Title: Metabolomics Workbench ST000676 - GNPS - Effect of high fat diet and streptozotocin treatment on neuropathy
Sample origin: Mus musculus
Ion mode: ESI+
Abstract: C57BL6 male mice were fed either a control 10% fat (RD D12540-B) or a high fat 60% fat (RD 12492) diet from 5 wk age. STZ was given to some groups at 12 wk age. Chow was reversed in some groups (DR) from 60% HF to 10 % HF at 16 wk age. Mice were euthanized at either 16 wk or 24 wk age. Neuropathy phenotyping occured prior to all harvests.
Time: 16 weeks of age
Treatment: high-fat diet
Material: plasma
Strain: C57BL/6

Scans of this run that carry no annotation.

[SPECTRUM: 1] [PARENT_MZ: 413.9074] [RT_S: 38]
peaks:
88.114|13
119.083|79
133.064|62
134.066|16
135.087|44
149.135|11
235.149|19
263.125|100
263.147|15
267.130|5
285.141|21
296.192|21
332.171|17
337.243|17
397.049|36
397.197|49
397.221|18
397.292|24
397.322|6

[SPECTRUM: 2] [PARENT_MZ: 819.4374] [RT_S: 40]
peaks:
119.084|13
135.080|4
281.137|7
387.185|30
388.186|25
404.207|14
405.213|16
415.211|79
416.215|100
432.238|55
433.241|64
437.195|7

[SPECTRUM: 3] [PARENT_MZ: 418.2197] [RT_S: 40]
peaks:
119.085|42
120.089|39
121.093|12
122.097|2
133.065|2
135.079|5
136.083|4
137.086|2
283.144|2
284.147|2
383.219|2
401.196|3
418.220|100

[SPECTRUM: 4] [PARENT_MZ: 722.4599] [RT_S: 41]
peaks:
263.200|74
308.228|6
308.257|61
415.213|11
432.229|4
437.187|13
438.201|9
454.172|5
705.477|6
722.470|100

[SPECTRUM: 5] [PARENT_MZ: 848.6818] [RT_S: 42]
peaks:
119.086|13
120.089|6
281.138|7
282.141|6
415.212|72
416.215|100
417.218|71
432.238|40
433.242|53
434.245|41

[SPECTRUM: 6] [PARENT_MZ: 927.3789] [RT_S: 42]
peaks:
453.162|8
513.180|100
867.363|30
927.384|65

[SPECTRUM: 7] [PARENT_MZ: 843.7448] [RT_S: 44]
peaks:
119.086|11
135.081|4
279.127|8
395.179|6
413.202|21
415.211|100
416.214|11
428.141|4
429.210|5
430.220|31
432.236|42
437.193|19
438.204|5
453.165|31
453.196|6
454.169|7
456.170|15
457.176|9

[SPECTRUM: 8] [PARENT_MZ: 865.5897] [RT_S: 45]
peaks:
437.193|34
451.153|7
451.208|100
453.166|22

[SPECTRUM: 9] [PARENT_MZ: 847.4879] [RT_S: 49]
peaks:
119.085|12
135.080|4
281.138|10
282.142|5
415.211|100
416.216|100
432.238|28
433.242|28

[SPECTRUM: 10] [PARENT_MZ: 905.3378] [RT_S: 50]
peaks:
415.211|2
416.220|1
437.193|2
453.160|7
454.158|2
455.166|2
456.244|2
459.183|1
489.133|3
490.138|4
490.282|2
491.131|25
491.195|3
491.283|4
845.360|2
867.363|17
869.361|10
905.335|100

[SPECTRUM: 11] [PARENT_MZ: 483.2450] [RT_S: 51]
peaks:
69.046|26
107.087|2
119.087|13
135.076|4
189.016|2
281.139|2
415.207|21
415.229|2
423.165|1
430.348|2
434.161|1
448.354|2
466.199|2
466.232|2
481.696|1
483.244|100

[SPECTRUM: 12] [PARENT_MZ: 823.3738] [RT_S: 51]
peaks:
407.180|4
408.188|6
409.170|37
437.193|100
438.197|10
439.202|5
455.175|5
823.376|75
